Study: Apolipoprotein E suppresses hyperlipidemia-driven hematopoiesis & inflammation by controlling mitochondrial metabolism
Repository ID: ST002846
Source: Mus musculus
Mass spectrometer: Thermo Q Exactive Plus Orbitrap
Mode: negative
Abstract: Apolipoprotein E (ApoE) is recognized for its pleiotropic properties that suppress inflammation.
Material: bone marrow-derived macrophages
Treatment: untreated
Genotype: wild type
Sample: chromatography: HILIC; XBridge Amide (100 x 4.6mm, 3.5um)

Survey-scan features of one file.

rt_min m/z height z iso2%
10.55 387.0005 8.9e5 - -
10.55 141.0309 5.9e5 - -
10.55 140.9815 3.4e5 - -
10.55 305.1666 3.2e5 - -
10.55 155.0326 2.8e5 - -
10.55 387.0673 2.4e5 - -
10.55 785.5234 1.8e5 - -
10.58 154.0625 8.0e5 - -
10.58 140.2421 5.3e5 - -
10.58 103.0037 2.6e5 - -
10.61 73.0297 6.0e5 - -
10.61 213.0385 2.1e5 - -
10.64 104.0353 1.1e6 - -
10.64 467.0144 1.0e6 - -
10.64 549.0168 9.0e5 - -
10.64 631.0230 8.2e5 - -
10.64 350.0453 5.4e5 - -
10.64 713.0274 5.3e5 - -
10.64 235.0204 4.5e5 - -
10.64 795.0322 3.8e5 - -
10.64 263.0128 3.6e5 - -
10.64 755.0390 2.7e5 - -
10.64 596.0552 2.6e5 - -
10.64 673.0323 2.4e5 - -
10.64 388.6191 2.1e5 - -
10.66 268.0416 5.4e5 - -
10.66 432.0486 4.9e5 - -
10.66 514.0511 4.1e5 - -
10.66 139.0015 3.7e5 - -
10.66 469.0744 2.3e5 - -
10.66 197.0489 2.2e5 - -
10.66 131.0460 1.9e5 - -
10.66 317.0235 1.9e5 - -
10.66 386.8180 1.8e5 - -
10.66 867.5266 1.7e5 - -
10.66 487.0026 1.5e5 - -
10.66 691.1911 1.5e5 - -
10.66 821.0077 1.2e5 - -
10.69 140.9963 1.1e6 - -
10.69 141.0413 3.7e5 - -
10.69 140.9009 3.6e5 - -
10.69 739.0032 3.3e5 - -
10.69 88.5632 1.7e5 - -
10.72 467.9682 1.7e5 - -
10.74 222.9283 2.8e5 - -
10.74 386.2411 1.8e5 - -
10.77 223.0085 1.1e6 - -
10.77 550.9883 4.3e5 - -
10.77 881.0565 3.3e5 - -
10.77 773.0038 2.7e5 - -
10.80 141.3645 1.0e6 - -
10.80 111.0200 1.7e5 - -
10.83 82.0034 5.6e5 - -
10.83 121.0317 1.8e5 - -
10.83 768.5282 1.6e5 - -
10.85 460.0581 1.0e6 - -
10.85 542.0612 7.2e5 - -
10.85 141.1330 5.1e5 - -
10.85 645.0190 3.2e5 - -
10.85 221.0309 3.1e5 - -
10.85 198.0751 1.2e5 - -
10.88 378.0555 1.1e6 - -
10.88 624.0672 5.5e5 - -
10.88 223.0044 4.9e5 - -
10.88 386.9930 4.1e5 - -
10.88 706.0721 3.6e5 - -
10.88 809.0287 2.9e5 - -
10.88 718.0510 2.2e5 - -
10.88 75.0090 1.5e5 - -
10.88 62.1870 1.0e5 - -
10.91 386.2302 2.9e5 - -
10.91 745.0201 1.9e5 - -
10.94 305.0469 5.2e5 - -
10.94 469.0579 4.1e5 - -
10.94 727.0237 3.8e5 - -
10.94 222.9311 3.3e5 - -
10.94 174.0410 3.0e5 - -
10.94 469.0743 2.4e5 - -
10.94 266.0785 1.8e5 - -
10.96 70.3402 1.1e6 - -
10.96 141.0766 8.1e5 - -
10.96 140.2404 7.5e5 - -
10.96 141.8003 7.2e5 - -
10.96 140.9598 6.4e5 - -
10.96 879.5541 6.3e5 2 -
10.96 674.5441 4.6e5 - -
10.96 686.0233 3.6e5 2 -
10.96 897.5047 3.0e5 - -
10.96 509.0221 2.6e5 - -
10.99 223.0112 9.7e5 - -
10.99 305.0089 9.7e5 - -
10.99 142.0225 9.3e5 - -
10.99 469.0020 5.8e5 - -
10.99 223.0349 5.3e5 - -
10.99 768.0266 4.0e5 - -
10.99 386.9864 2.8e5 - -
10.99 492.9912 1.9e5 - -
10.99 70.4517 1.8e5 - -
10.99 387.2358 1.8e5 - -
11.02 141.1345 4.3e5 - -
11.02 662.0133 2.6e5 - -
11.02 389.1189 1.2e5 - -
11.04 82.0034 5.3e5 - -
11.04 468.9852 3.2e5 - -
11.04 80.9258 1.0e5 - -
11.07 656.9995 3.6e5 - -
11.07 304.8777 3.3e5 - -
11.07 427.0195 3.2e5 - -
11.07 821.0074 1.9e5 - -
11.07 222.9834 1.9e5 - -
11.07 387.2286 1.8e5 - -
11.07 387.1121 1.6e5 - -
11.10 127.9966 8.2e5 - -
11.10 141.0293 7.2e5 - -
11.10 140.9962 7.1e5 - -
11.10 728.5481 6.6e5 - -
11.10 851.5566 3.7e5 - -
11.10 140.9812 2.9e5 - -
11.10 604.0166 2.9e5 - -
11.10 181.0095 2.2e5 - -
11.10 223.0569 2.2e5 - -
11.10 404.0046 1.9e5 - -
11.10 212.0903 1.5e5 - -
11.10 445.9889 1.4e5 - -
11.13 824.0574 7.4e5 - -
11.13 810.5532 5.4e5 2 -
11.13 140.9888 2.5e5 - -
11.13 785.5231 2.3e5 2 -
11.13 102.0560 1.8e5 - -
11.13 322.0007 1.3e5 - -
11.15 769.5520 6.1e5 2 -
11.15 687.5482 4.5e5 - -
11.15 306.1378 3.5e5 - -
11.15 223.1118 3.3e5 - -
11.15 388.6181 3.3e5 - -
11.15 222.6764 2.9e5 - -
11.15 119.0321 2.0e5 - -
11.18 141.0748 8.4e5 - -
11.18 140.9579 7.2e5 - -
11.18 223.7144 7.1e5 - -
11.18 223.3675 6.9e5 - -
11.18 345.0162 5.5e5 - -
11.18 222.3274 3.8e5 - -
11.18 303.9155 3.5e5 - -
11.18 574.9955 3.0e5 - -
11.18 386.2299 2.2e5 - -
11.18 385.4438 2.1e5 - -
11.18 511.0173 1.6e5 - -
11.21 223.0091 1.1e6 - -
11.21 304.8802 3.0e5 - -
11.21 593.0220 2.1e5 - -
11.21 568.0120 1.9e5 - -
11.21 404.9992 1.2e5 - -
11.23 445.1876 3.3e5 - -
11.23 141.0532 2.8e5 - -
11.26 141.0364 1.0e6 - -
11.26 223.1083 3.0e5 - -
11.26 305.1635 2.2e5 - -
11.26 486.0072 2.1e5 - -
11.26 135.0201 1.6e5 - -
11.29 140.9982 8.4e5 - -
11.29 401.1310 3.8e5 - -
11.29 140.2420 2.6e5 - -
11.29 91.0303 2.3e5 - -
11.29 241.0819 1.8e5 - -
11.29 322.9954 1.1e5 - -
11.32 728.0372 2.4e5 - -
11.32 810.0419 1.3e5 - -
11.34 236.9994 8.4e5 - -
11.34 321.0806 5.2e5 - -
11.34 319.0026 3.0e5 - -
11.34 646.0338 2.9e5 - -
11.34 401.0058 1.8e5 - -
11.34 158.9107 1.7e5 - -
11.34 122.0229 1.2e5 - -
11.34 483.0100 1.1e5 - -
11.37 482.0251 1.0e6 1 -
11.37 154.0122 8.4e5 - -
11.37 267.0905 7.6e5 1 -
11.37 564.0294 5.9e5 - -
11.37 309.0321 5.1e5 - -
11.37 120.0384 4.8e5 - -
11.37 197.0488 4.7e5 - -
11.37 115.0037 4.2e5 - -
11.37 295.0858 4.0e5 - -
11.37 217.0120 3.9e5 - -
11.37 120.0167 3.7e5 1 -
11.37 243.0276 3.2e5 - -
11.37 351.1122 3.1e5 - -
11.37 367.0893 2.8e5 - -
11.37 307.0677 2.8e5 - -
11.37 297.1015 2.8e5 - -
11.37 222.0298 2.7e5 - -
11.37 385.0996 2.7e5 - -
11.37 324.1125 2.1e5 - -
11.37 283.0859 2.0e5 - -
11.37 177.0407 2.0e5 - -
11.37 403.0662 1.7e5 - -
11.37 200.0544 1.7e5 - -
11.37 201.0203 1.5e5 - -
